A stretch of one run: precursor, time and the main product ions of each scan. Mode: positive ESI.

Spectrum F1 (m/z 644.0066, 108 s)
# mass;int
644.012;999
641.007;231
641.499;52
602.033;50
640.918;28
641.997;26
538.005;20
582.002;16
603.059;16
430.170;16
296.939;14
622.028;14
181.963;13
354.836;13

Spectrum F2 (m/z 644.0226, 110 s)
# mass;int
641.003;999
641.519;548
602.018;527
640.949;139
637.975;103
183.951;101
232.921;97
245.947;86
225.921;82
642.001;67
525.841;65
553.515;65
603.026;65
309.948;61

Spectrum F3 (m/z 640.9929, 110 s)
# mass;int
602.023;999
604.026;451
348.652;369
603.026;344
582.024;328
637.971;303
83.089;287
518.000;287
476.007;278
538.014;278
245.932;270
338.909;270
321.321;262
527.840;262

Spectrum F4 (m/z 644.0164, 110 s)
# mass;int
644.012;999
641.005;176
602.020;100
641.510;44
640.932;22
212.918;20
641.996;20
245.935;18
393.967;18
509.578;16
562.007;15
288.930;15
568.123;15
624.383;15

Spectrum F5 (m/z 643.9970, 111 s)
# mass;int
641.004;999
641.504;350
602.018;313
603.016;74
328.984;71
390.893;68
518.009;66
640.885;56
373.958;53
446.471;53
207.932;52
622.048;52
641.247;52
441.008;50

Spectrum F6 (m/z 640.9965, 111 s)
# mass;int
641.004;999
602.027;900
603.016;230
617.967;181
522.010;138
248.984;131
637.970;125
499.991;118
181.054;105
540.003;105
270.923;102
602.970;102
206.022;99
191.956;92

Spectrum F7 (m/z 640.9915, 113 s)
# mass;int
602.018;999
582.016;387
637.960;286
393.958;189
382.010;180
528.735;180
519.989;161
518.010;157
539.005;152
547.434;152
518.853;143
542.012;138
240.856;134
186.961;129

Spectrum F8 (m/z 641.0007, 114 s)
# mass;int
641.004;999
602.024;369
540.022;82
582.027;74
602.079;74
604.021;71
518.007;63
349.015;54
562.014;54
114.059;53
165.942;53
213.896;51
300.121;51
353.947;50

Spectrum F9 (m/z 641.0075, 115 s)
# mass;int
641.006;999
602.022;538
622.021;139
331.952;136
562.011;126
353.949;121
227.955;113
393.977;111
371.868;95
539.998;85
603.003;85
424.855;82
519.976;82
332.938;75

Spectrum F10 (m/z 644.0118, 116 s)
# mass;int
644.011;999
641.006;149
602.027;100
641.505;33
641.202;19
642.012;16
374.254;15
642.318;15
208.987;14
622.003;13
431.494;12
561.577;12
623.168;12
339.221;11

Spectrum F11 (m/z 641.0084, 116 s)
# mass;int
641.003;999
602.024;642
582.020;437
517.998;288
601.981;184
435.979;166
602.942;142
450.013;128
550.320;128
511.437;125
267.940;121
382.920;121
437.982;121
501.549;118

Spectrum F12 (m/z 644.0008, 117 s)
# mass;int
644.010;999
641.002;311
602.020;260
622.044;65
393.970;40
561.986;38
641.508;38
477.989;35
246.989;34
375.955;33
455.997;33
230.913;32
266.921;30
460.963;27

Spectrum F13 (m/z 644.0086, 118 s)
# mass;int
644.011;999
641.003;179
602.026;96
641.504;62
642.003;28
582.029;26
517.999;25
336.945;18
539.999;18
542.900;13
640.945;13
306.932;12
528.992;12
571.898;12

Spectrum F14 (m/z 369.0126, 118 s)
# mass;int
360.010;999
358.009;861
306.990;740
313.939;740
198.998;671
348.998;637
265.945;568
320.006;517
207.965;500
254.902;465
340.216;465
119.984;448
312.987;448
360.990;448

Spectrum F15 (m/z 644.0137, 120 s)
# mass;int
644.009;999
641.007;218
602.019;186
641.498;108
642.008;68
582.023;58
622.025;44
610.941;41
604.035;34
637.983;31
391.128;29
310.939;28
539.993;28
345.192;27

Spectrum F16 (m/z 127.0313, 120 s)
# mass;int
84.963;999
120.984;568
109.105;442
113.015;389
102.969;273
90.966;168

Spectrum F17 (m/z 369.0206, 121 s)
# mass;int
338.999;999
357.240;604
358.008;571
254.921;505
131.067;439
318.993;439
298.064;417
300.688;406
351.402;384
81.071;373
348.733;373
360.007;373
135.112;362
158.993;340

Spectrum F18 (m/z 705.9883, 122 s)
# mass;int
644.009;999
645.020;258
705.993;200
602.037;104
602.002;89
581.994;62
368.056;56
200.996;55
589.320;55
556.263;51
643.910;51
569.065;50
657.997;48
678.554;48

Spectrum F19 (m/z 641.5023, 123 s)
# mass;int
602.021;999
622.027;292
637.976;292
445.173;219
562.007;187
445.960;178
476.993;178
565.672;160
333.872;146
329.199;137
138.051;132
479.735;132
413.887;128
582.012;128

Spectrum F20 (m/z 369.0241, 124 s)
# mass;int
349.004;999
358.004;980
339.224;848
360.008;811
212.917;792
160.969;659
220.003;659
297.998;641
340.236;641
165.166;584
185.948;565
175.152;547
233.970;547
301.050;528

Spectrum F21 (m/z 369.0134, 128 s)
# mass;int
358.016;999
109.100;858
228.981;435
212.924;423
268.975;423
350.000;423
340.692;397
274.978;384
312.957;371
255.997;359
339.219;359
315.920;346
297.973;333
310.262;333

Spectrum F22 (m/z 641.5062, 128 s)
# mass;int
602.024;999
641.504;564
455.986;232
327.999;188
212.904;183
582.004;173
597.962;168
549.449;163
557.170;148
495.974;143
244.895;138
560.898;138
588.253;138
613.130;138

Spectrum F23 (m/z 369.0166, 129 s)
# mass;int
360.003;999
358.008;945
276.986;729
339.225;716
348.003;635
308.001;621
339.005;621
247.933;594
288.982;567
296.942;567
309.002;513
343.878;500
357.306;446
299.032;432

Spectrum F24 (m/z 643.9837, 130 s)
# mass;int
602.019;999
641.006;769
641.503;752
642.008;350
622.024;244
603.021;203
87.863;178
537.999;137
517.999;134
456.990;130
443.115;127
544.166;124
641.183;120
257.982;117

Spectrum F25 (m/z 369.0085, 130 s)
# mass;int
339.006;999
111.118;893
289.940;723
320.100;701
327.997;701
331.949;701
285.944;659
331.211;659
359.249;659
194.160;617
275.950;617
357.181;617
170.996;595
308.984;595

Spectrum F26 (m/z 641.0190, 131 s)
# mass;int
602.025;999
582.001;249
603.018;228
246.914;169
376.002;169
398.970;152
375.015;143
224.961;139
404.362;139
191.962;131
622.007;126
635.018;126
264.937;122
388.907;122

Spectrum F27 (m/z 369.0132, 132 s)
# mass;int
247.933;999
328.999;672
339.220;532
360.022;532
348.968;467
240.854;411
245.942;401
283.879;355
306.987;336
339.800;327
225.043;318
328.969;318
233.938;299
297.999;299

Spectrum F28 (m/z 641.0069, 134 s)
# mass;int
641.001;999
602.023;370
603.023;192
582.024;144
577.291;82
559.021;80
278.170;74
186.969;68
286.915;68
602.091;66
637.982;65
310.949;63
352.025;61
601.353;59

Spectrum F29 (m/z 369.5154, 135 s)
# mass;int
358.010;999
254.926;815
245.934;799
341.038;722
247.929;630
348.004;630
151.152;584
288.991;492
317.895;492
333.899;492
349.007;476
89.065;461
310.945;461
348.945;461

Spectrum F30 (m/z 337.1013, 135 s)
# mass;int
337.104;999
331.208;120
314.208;79
193.076;58
272.854;51
240.950;44
268.922;44
324.199;44
294.919;42
182.969;41
191.069;41
335.165;41
136.932;39
192.020;35

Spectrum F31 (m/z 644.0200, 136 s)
# mass;int
644.011;999
641.004;227
602.020;82
641.501;60
642.005;29
542.008;21
582.018;21
624.083;18
292.938;16
610.961;15
626.642;15
603.028;14
206.975;14
347.817;13

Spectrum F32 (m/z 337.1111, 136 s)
# mass;int
313.200;999
202.118;558
313.074;558
335.218;558
182.072;441
260.247;441
224.122;418
190.965;372
216.128;372
288.909;372
293.069;372

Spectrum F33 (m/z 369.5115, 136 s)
# mass;int
360.008;999
339.001;737
358.005;483
349.001;442
350.001;393
298.988;385
247.930;319
213.861;295
237.090;295
291.917;295
348.001;295
340.923;287
305.993;237
258.902;229

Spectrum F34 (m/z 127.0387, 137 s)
# mass;int
84.962;999
127.038;586
102.973;122
120.980;105
113.028;66
84.048;61
108.040;54

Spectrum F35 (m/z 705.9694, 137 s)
# mass;int
644.010;999
602.029;163
622.026;151
645.006;136
642.737;133
456.990;127
447.054;115
664.349;115
398.061;100
641.509;100
399.484;87
492.827;87
621.944;87
642.475;87

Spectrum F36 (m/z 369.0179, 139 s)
# mass;int
349.000;999
247.932;917
351.006;671
324.032;643
243.937;616
137.998;547
328.993;534
367.214;506
167.941;493
297.990;452
304.950;452
289.937;438
349.995;438
311.065;424

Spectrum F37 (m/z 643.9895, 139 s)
# mass;int
640.998;999
602.021;604
641.503;219
435.982;108
639.949;108
642.143;105
499.030;102
637.986;102
292.039;100
641.404;100
540.003;94
642.008;94
455.985;91
167.023;88

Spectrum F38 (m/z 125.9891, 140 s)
# mass;int
84.961;999
102.971;142
84.047;110
102.952;77
120.977;63

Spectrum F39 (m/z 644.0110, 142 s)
# mass;int
644.011;999
641.003;198
602.022;191
637.983;49
641.500;39
640.949;32
641.230;27
456.008;21
458.002;21
641.982;20
435.974;19
540.020;19
583.010;18
186.074;18

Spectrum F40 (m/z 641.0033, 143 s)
# mass;int
641.005;999
602.021;913
209.974;158
277.816;154
453.981;154
521.994;154
608.198;145
603.011;136
562.039;131
337.026;127
419.887;127
432.910;127
477.987;118
240.969;113

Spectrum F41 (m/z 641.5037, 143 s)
# mass;int
641.508;999
602.024;900
582.020;602
603.035;429
313.939;338
337.114;264
455.995;256
476.975;256
497.988;256
410.462;248
562.016;239
416.041;223
518.006;223
195.914;215

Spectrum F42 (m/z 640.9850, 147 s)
# mass;int
602.017;999
603.023;557
542.000;521
518.008;428
582.010;328
260.935;264
333.895;221
536.529;214
546.028;200
562.006;200
588.419;200
601.797;200
638.395;193
197.099;186

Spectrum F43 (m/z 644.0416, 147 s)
# mass;int
602.023;999
641.007;694
642.002;284
332.944;242
601.975;234
435.972;217
373.962;180
538.005;159
225.965;146
309.871;142
285.953;138
537.401;134
312.956;130
578.693;121

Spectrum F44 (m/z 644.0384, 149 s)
# mass;int
641.006;999
602.023;543
603.029;274
522.005;153
641.499;150
641.206;121
544.978;118
371.971;115
641.058;115
543.446;112
222.970;105
240.945;105
538.000;105
642.010;105

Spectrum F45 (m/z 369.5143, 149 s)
# mass;int
358.009;999
339.001;867
247.932;702
359.240;571
247.101;516
315.106;494
176.015;483
331.218;417
349.003;395
348.003;384
167.938;373
206.043;362
296.995;362
307.979;362

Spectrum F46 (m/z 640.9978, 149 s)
# mass;int
641.004;999
602.019;369
582.010;196
518.008;122
357.392;116
477.987;111
583.043;111
185.944;102
562.025;99
322.016;97
539.943;97
622.018;97
557.152;94
568.984;94

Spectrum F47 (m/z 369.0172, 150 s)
# mass;int
247.931;999
339.004;818
358.010;779
267.942;753
297.992;675
360.018;636
273.170;597
348.735;532
357.218;493
311.961;441
175.151;415
329.004;402
347.348;402
246.915;389

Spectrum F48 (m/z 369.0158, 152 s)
# mass;int
338.991;999
349.002;799
350.002;671
324.991;614
302.102;585
359.010;585
229.919;571
327.291;557
285.941;542
247.935;528
348.765;500
129.145;485
339.991;471
246.918;457

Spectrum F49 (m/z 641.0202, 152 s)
# mass;int
602.023;999
622.031;376
538.014;217
631.011;207
393.966;203
556.895;198
540.003;188
276.009;179
287.938;179
562.018;179
582.016;169
603.033;169
597.972;164
267.933;159

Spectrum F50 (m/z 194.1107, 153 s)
# mass;int
135.043;999
135.058;684
183.088;596
150.027;561
185.032;543
136.044;508
176.996;456
170.966;421
146.993;333
135.116;280

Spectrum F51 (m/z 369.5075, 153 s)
# mass;int
349.002;999
297.978;690
325.189;654
356.010;618
245.949;599
331.408;599
360.009;599
247.930;581
307.698;581
365.114;581
180.959;563
97.100;509
333.974;509
351.201;509

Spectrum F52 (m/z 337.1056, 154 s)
# mass;int
337.101;999
331.220;126
332.217;61
191.013;58
201.014;58
313.155;56
143.011;51
313.195;45
292.834;42
287.931;40
235.081;39
80.950;37
224.096;37
236.088;37

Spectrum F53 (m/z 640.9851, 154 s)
# mass;int
602.019;999
502.002;199
373.970;195
287.950;191
622.024;182
499.988;174
391.424;162
226.971;153
119.096;149
562.013;149
601.840;133
508.596;128
582.018;128
620.720;128

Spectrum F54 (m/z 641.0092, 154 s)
# mass;int
641.003;999
602.019;372
518.005;102
637.982;71
371.969;63
191.956;50
612.653;48
622.029;47
603.031;44
455.979;43
298.132;41
415.960;41
207.935;39
330.995;39

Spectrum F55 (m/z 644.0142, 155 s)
# mass;int
644.014;999
641.003;286
602.025;219
641.501;89
582.024;51
603.031;47
640.951;47
519.992;42
265.956;39
641.999;37
641.100;35
518.015;33
508.535;31
618.598;31

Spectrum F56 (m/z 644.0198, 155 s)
# mass;int
641.007;999
602.025;523
641.506;485
603.037;183
562.015;162
640.931;104
642.003;96
307.977;92
593.954;85
601.955;81
344.021;77
641.445;73
287.342;71
641.224;71

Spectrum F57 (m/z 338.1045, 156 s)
# mass;int
338.104;999
203.089;296
332.213;288
306.044;256
142.025;208
260.022;200
284.216;200
335.197;200
241.129;192
294.883;192
322.235;192
198.946;184
211.113;176
297.977;176

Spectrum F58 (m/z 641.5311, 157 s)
# mass;int
602.021;999
603.021;412
329.987;279
582.018;185
310.949;166
435.993;166
351.987;161
414.954;161
339.215;147
462.536;147
493.547;147
568.556;142
311.945;137
449.908;137

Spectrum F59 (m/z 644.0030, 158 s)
# mass;int
644.012;999
641.003;184
602.021;89
641.505;82
542.000;26
521.986;19
637.986;18
338.987;16
228.975;15
641.677;15
455.982;14
358.011;14
582.013;14
276.990;13

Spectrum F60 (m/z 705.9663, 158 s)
# mass;int
644.008;999
645.015;175
643.952;100
602.023;74
672.454;54
641.026;49
318.119;46
546.984;46
281.890;44
444.052;44
529.889;44
611.228;44
337.007;43
359.209;43

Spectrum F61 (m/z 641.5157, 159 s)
# mass;int
602.026;999
641.508;768
603.032;353
582.009;277
639.939;260
622.036;197
518.001;189
311.944;180
519.981;155
188.011;147
604.028;147
354.276;143
387.909;139
269.943;134

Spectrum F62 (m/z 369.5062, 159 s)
# mass;int
349.002;999
339.006;734
309.948;702
359.245;702
247.925;671
343.735;624
271.926;609
351.957;609
320.992;593
163.016;578
193.194;578
351.366;578
172.011;562
308.998;562

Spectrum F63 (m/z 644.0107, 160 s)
# mass;int
644.010;999
641.006;291
641.505;82
602.024;64
642.011;31
335.205;29
640.731;29
576.259;22
603.034;20
86.095;20
348.963;19
430.954;19
539.996;19
562.589;19

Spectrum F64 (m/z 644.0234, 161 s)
# mass;int
641.004;999
602.021;363
640.953;199
641.516;173
641.999;168
603.035;96
519.990;94
512.004;88
339.233;84
457.523;70
331.959;66
474.527;64
521.999;64
617.991;64

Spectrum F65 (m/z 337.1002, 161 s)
# mass;int
337.101;999
331.220;115
272.886;68
85.101;64
137.980;60
182.931;55
185.119;55
326.026;53
270.899;51
314.905;49
225.015;47
303.170;47
314.997;47
136.063;43

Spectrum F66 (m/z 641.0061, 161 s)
# mass;int
641.009;999
602.017;444
622.018;228
639.089;160
479.988;146
582.017;142
603.027;139
371.989;132
514.452;132
371.963;121
248.914;117
202.951;114
477.991;114
331.221;110

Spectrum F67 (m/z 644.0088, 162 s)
# mass;int
644.009;999
641.002;230
641.508;134
602.023;106
540.003;50
642.023;41
367.042;30
431.902;29
494.534;27
457.994;25
391.976;24
491.859;22
366.914;21
312.953;20

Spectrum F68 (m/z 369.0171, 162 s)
# mass;int
269.937;999
313.929;777
360.007;745
109.093;619
263.753;619
338.009;619
245.938;602
223.033;587
302.948;539
328.731;523
350.114;507
353.953;507
133.105;491
156.994;491

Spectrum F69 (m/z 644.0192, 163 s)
# mass;int
644.011;999
641.000;192
641.518;74
602.029;51
603.033;29
642.493;27
627.378;22
642.021;21
582.018;19
411.343;16
562.022;16
135.067;16
641.099;16
637.993;15

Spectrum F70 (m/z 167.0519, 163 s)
# mass;int
84.962;999
143.997;558
125.987;343
162.005;324
102.971;204
120.980;150
122.130;98
110.978;60
138.995;60
167.053;49
138.961;44

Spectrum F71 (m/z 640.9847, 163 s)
# mass;int
602.018;999
189.011;358
562.012;284
576.999;265
612.056;247
637.971;240
126.024;228
514.949;222
273.165;203
496.920;203
542.005;203
582.016;203
188.976;191
364.796;191

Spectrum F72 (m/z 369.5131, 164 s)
# mass;int
247.930;999
348.006;412
348.999;371
360.013;324
339.216;290
339.001;283
278.983;277
308.998;243
318.996;236
246.915;216
257.883;216
301.947;203
329.952;203
357.653;203

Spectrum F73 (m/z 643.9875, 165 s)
# mass;int
640.998;999
602.020;977
641.499;582
603.029;274
457.983;214
562.003;187
564.948;187
247.934;176
228.900;170
373.971;170
352.938;165
574.044;165
577.943;165
204.932;154

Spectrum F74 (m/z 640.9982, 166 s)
# mass;int
602.019;999
641.004;965
125.987;241
518.004;219
623.372;193
254.919;182
351.954;175
245.936;171
309.948;167
603.022;156
86.062;145
622.043;137
580.952;134
213.014;126

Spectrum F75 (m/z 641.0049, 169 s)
# mass;int
641.005;999
602.023;352
603.028;223
241.946;176
254.918;176
247.930;171
211.942;159
540.013;154
307.940;141
252.113;137
518.104;137
582.049;137
548.962;133
311.946;124

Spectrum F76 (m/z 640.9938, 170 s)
# mass;int
641.002;999
602.028;400
243.935;119
622.025;86
501.548;84
303.187;82
265.968;77
473.943;73
582.007;71
622.307;69
538.008;65
595.977;63
248.935;61
416.937;61

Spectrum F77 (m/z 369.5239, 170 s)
# mass;int
307.991;999
185.954;872
247.928;755
354.687;446
359.242;425
121.001;414
230.909;414
325.153;414
348.995;404
353.930;404
237.267;372
360.002;372
253.940;361
323.970;361

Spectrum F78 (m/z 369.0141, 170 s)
# mass;int
338.997;999
247.936;873
246.918;708
339.749;696
338.712;594
349.009;594
369.015;531
352.372;519
361.102;519
140.069;468
232.918;468
306.997;405
321.896;392
357.444;392

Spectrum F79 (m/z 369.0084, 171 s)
# mass;int
348.009;999
247.934;899
337.999;599
321.072;522
282.991;488
201.965;422
246.994;389
348.991;389
357.019;377
339.972;366
298.992;355
357.999;355
253.002;333
253.946;333

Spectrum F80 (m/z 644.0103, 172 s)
# mass;int
644.014;999
641.006;259
602.020;52
641.496;47
562.013;33
603.032;33
455.989;32
512.463;24
540.001;24
622.031;24
217.912;23
299.134;22
550.857;22
196.194;21

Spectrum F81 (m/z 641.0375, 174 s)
# mass;int
602.023;999
622.028;253
517.997;234
338.003;172
558.307;167
519.000;163
603.026;163
519.355;153
463.511;139
464.905;139
560.039;129
518.037;124
582.009;124
277.040;120

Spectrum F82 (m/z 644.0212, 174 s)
# mass;int
644.013;999
641.007;232
602.030;135
641.508;64
247.933;45
391.974;38
393.966;36
374.961;35
641.465;35
622.042;34
640.927;33
302.250;29
618.940;29
621.958;29

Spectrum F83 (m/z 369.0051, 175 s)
# mass;int
271.936;999
333.906;899
315.990;779
342.233;699
351.408;699
360.022;699
136.987;659
144.936;659
243.907;639
367.204;639
129.055;619
251.044;559
339.006;559
348.011;559

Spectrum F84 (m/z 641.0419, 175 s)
# mass;int
602.032;999
540.006;436
201.057;396
212.912;293
637.998;270
207.013;262
502.113;262
583.297;262
548.795;238
601.954;238
497.986;230
538.075;222
274.925;214
480.820;214

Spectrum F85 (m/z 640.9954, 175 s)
# mass;int
640.996;999
602.027;323
371.968;117
287.940;77
542.004;76
582.020;70
243.015;64
562.008;64
76.040;62
458.142;60
579.009;58
603.022;58
601.197;55
619.952;53

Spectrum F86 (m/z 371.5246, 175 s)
# mass;int
350.006;999
247.927;938
349.001;826
311.956;642
358.013;612
328.987;571
313.940;489
288.986;479
229.920;469
348.010;438
369.015;438
120.979;428
246.918;428
331.207;408

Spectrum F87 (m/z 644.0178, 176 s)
# mass;int
644.010;999
641.008;283
641.505;169
622.068;79
602.024;69
519.006;55
353.951;50
351.967;47
549.912;47
287.100;46
641.258;46
423.935;44
424.239;44
470.962;43

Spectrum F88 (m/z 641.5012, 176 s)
# mass;int
602.021;999
641.507;697
603.009;164
582.013;160
549.050;142
497.538;135
222.947;128
469.652;128
540.001;128
530.921;114
275.963;110
358.875;110
534.428;107
617.980;107

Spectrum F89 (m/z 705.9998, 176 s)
# mass;int
644.010;999
645.012;215
602.027;118
643.960;116
622.005;109
536.850;90
296.726;78
324.873;76
622.043;76
344.110;71
204.925;66
539.752;66
609.013;66
343.933;64

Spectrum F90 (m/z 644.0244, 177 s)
# mass;int
641.004;999
602.018;574
641.511;368
432.905;150
435.820;150
540.010;150
621.050;150
582.004;146
339.218;138
455.979;138
393.922;133
230.964;121
504.363;121
272.979;117

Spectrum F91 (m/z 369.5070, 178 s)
# mass;int
247.929;999
349.005;753
367.024;602
299.815;588
358.013;588
359.243;588
328.130;547
353.657;520
245.931;506
284.947;506
229.112;479
297.987;479
355.953;465
243.939;452

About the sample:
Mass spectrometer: impact
Run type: blank
Method: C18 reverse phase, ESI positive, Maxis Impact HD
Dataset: Malawi Legume Study
